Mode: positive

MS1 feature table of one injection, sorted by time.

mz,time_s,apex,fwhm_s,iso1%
515.121,319,2.9e1,4,-
636.059,319,2.5e1,4,-
629.104,319,1.6e1,5,-
541.124,319,1.4e1,4,-
426.026,319,1.1e1,5,-
1033.274,319,1.1e1,4,-
829.182,320,4.8e1,6,-
594.062,320,1.0e1,4,-
1501.310,320,2.2e1,2,-
1010.194,320,2.0e1,4,-
508.123,320,1.6e1,5,-
301.073,321,3.9e1,4,-
558.067,321,2.0e1,3,-
562.054,321,1.5e1,4,-
846.211,321,3.1e1,3,-
507.116,321,1.9e1,3,-
801.218,321,1.6e1,4,-
948.145,321,1.1e1,3,-
191.146,322,3.8e1,2,-
815.203,322,1.9e1,5,-
102.018,322,1.1e1,4,-
351.067,322,2.8e1,4,-
111.986,322,2.2e1,6,-
169.979,325,1.9e1,3,-
158.004,326,1.4e1,6,-
171.994,326,1.1e1,4,-
117.937,327,1.3e1,6,-
115.970,328,1.4e1,3,-
685.174,328,2.9e1,5,45
684.193,328,1.3e1,3,-
100.507,328,1.2e1,8,-
491.119,329,1.8e1,3,-
520.229,329,1.0e1,3,-
145.930,329,1.6e1,5,-
154.992,329,1.5e1,7,-
111.981,330,2.5e1,12,-
110.020,330,1.8e1,5,-
741.218,330,1.8e1,4,-
112.960,331,1.4e1,10,-
853.188,331,1.0e1,3,-
141.960,332,5.1e1,24,-
746.204,332,2.7e1,3,-
331.080,332,3.7e1,5,-
111.987,332,2.3e1,6,-
177.059,332,1.1e1,5,-
714.204,333,4.4e1,4,-
711.203,333,3.3e1,5,-
761.211,333,3.0e1,3,-
514.148,333,1.9e1,3,-
692.233,333,1.1e1,3,-
139.989,333,9.1e0,4,-
790.128,333,1.2e1,4,-
102.014,333,1.0e1,4,-
836.253,334,1.4e1,3,-
835.279,334,1.8e1,5,-
802.230,335,3.2e1,4,-
112.955,335,1.1e1,5,-
717.200,335,1.2e1,5,-
169.975,336,1.2e1,5,-
182.967,337,1.1e1,4,-
154.993,338,1.6e1,4,-
171.993,338,1.3e1,8,-
114.971,338,1.0e1,6,-
139.025,339,1.1e1,3,-
468.248,339,9.5e0,4,-
110.019,340,1.5e1,27,-
139.987,340,1.0e1,7,-
141.963,343,4.7e1,6,-
169.983,344,1.7e1,6,-
739.169,344,1.2e1,4,-
285.171,346,1.4e1,4,-
492.132,346,1.3e1,3,-
599.146,347,1.2e1,4,-
331.080,349,2.6e1,5,-
412.047,349,2.9e1,3,-
112.962,350,2.0e1,6,-
139.028,350,1.3e1,5,-
112.016,351,3.1e1,8,-
558.162,351,4.1e1,5,-
759.211,351,3.5e1,3,-
158.006,351,1.4e1,11,-
111.518,352,1.1e1,5,-
112.958,352,1.5e1,3,-
186.957,353,3.9e1,5,-
169.979,353,2.3e1,8,-
145.935,353,1.3e1,4,-
227.026,353,1.7e1,3,-
139.989,353,1.3e1,7,-
171.155,354,1.5e1,3,-
159.965,355,1.8e1,4,-
775.205,355,1.4e1,4,-
158.002,355,1.2e1,8,-
115.966,355,2.0e1,32,-
111.988,356,1.8e1,4,-
121.031,356,1.7e1,4,-
233.984,356,1.5e1,4,-
143.962,356,1.1e1,10,-
237.957,357,3.1e1,4,-
100.508,357,1.7e1,5,-
159.962,357,1.2e1,6,-
186.958,358,4.3e1,4,-
141.963,358,3.9e1,6,-
1463.544,358,1.0e1,4,-
169.978,359,2.1e1,3,-
145.933,359,1.2e1,4,-
171.991,360,1.8e1,4,-
186.962,361,4.3e1,13,-
117.959,362,1.0e1,4,-
241.887,363,1.4e1,9,-
141.961,363,4.7e1,14,-
775.209,364,2.5e1,5,-
149.954,364,1.0e1,6,-
184.982,364,1.0e1,4,-
353.088,365,1.7e1,5,-
139.990,365,1.5e1,10,-
112.960,365,1.2e1,6,-
659.203,365,4.6e1,4,-
110.020,365,1.7e1,5,-
112.956,365,1.2e1,6,-
331.082,366,2.3e1,4,-
158.007,366,1.5e1,6,-
114.971,366,1.2e1,24,-
671.188,368,2.3e1,4,-
111.984,368,2.7e1,17,-
169.982,368,1.7e1,5,-
156.967,369,1.3e1,5,-
690.213,369,3.2e1,5,-
110.019,369,2.1e1,18,-
145.928,370,1.1e1,6,-
186.961,370,4.8e1,4,-
117.933,370,1.3e1,5,-
258.893,372,1.0e1,6,-
102.090,372,1.0e1,3,-
159.968,372,1.8e1,4,-
112.958,372,1.1e1,6,-
823.348,373,2.2e1,4,-
143.959,373,1.1e1,7,-
557.161,374,3.7e1,6,-
186.958,375,4.6e1,14,-
643.171,375,2.2e1,4,-
182.981,375,1.3e1,3,-
171.990,377,1.3e1,3,-
689.206,377,3.9e1,5,36
139.994,377,1.1e1,6,-
509.135,378,1.5e1,3,-
102.016,378,1.2e1,5,-
130.010,378,1.1e1,6,-
288.059,379,1.2e1,5,-
399.201,380,3.8e1,4,-
430.133,380,5.0e1,6,-
613.149,380,1.5e1,3,-
159.967,381,2.0e1,3,-
112.960,381,1.8e1,10,-
670.182,381,1.2e1,4,-
100.509,381,1.6e1,15,-
442.262,382,1.1e1,3,-
169.977,382,1.8e1,3,-
115.967,383,1.8e1,19,-
457.116,383,1.5e1,4,-
478.148,383,1.4e1,4,-
156.964,383,1.3e1,7,-
479.156,383,1.3e1,4,-
171.997,383,1.4e1,7,-
556.160,384,4.1e1,4,-
778.240,384,3.3e1,4,-
145.930,384,1.2e1,11,-
879.182,384,1.1e1,5,-
834.140,384,9.1e0,5,-
778.229,385,3.0e1,5,-
418.077,385,1.4e1,3,-
139.989,385,1.4e1,5,-
875.209,385,1.3e1,4,-
656.092,385,1.2e1,5,-
111.516,385,9.3e0,9,-
158.001,386,1.4e1,5,-
779.233,387,1.5e1,4,-
111.987,388,1.5e1,3,-
269.138,388,1.9e1,7,-
159.968,389,1.1e1,7,-
169.979,390,1.8e1,6,-
419.098,390,3.8e1,5,-
142.968,390,9.8e0,4,-
208.949,391,1.0e1,4,-
110.018,391,2.2e1,15,-
182.987,392,1.3e1,3,-
111.984,392,2.7e1,56,-
114.973,392,1.7e1,3,-
112.963,394,1.4e1,7,-
258.887,394,1.1e1,7,-
139.990,394,1.0e1,3,-
169.976,395,1.7e1,6,-
139.027,396,1.1e1,7,-
145.935,397,1.3e1,4,-
127.969,397,9.1e0,4,-
130.008,398,9.2e0,4,-
100.508,399,1.5e1,12,13
154.994,400,1.7e1,6,-
111.520,401,1.5e1,16,-
126.958,401,9.1e0,8,-
169.980,403,1.8e1,3,-
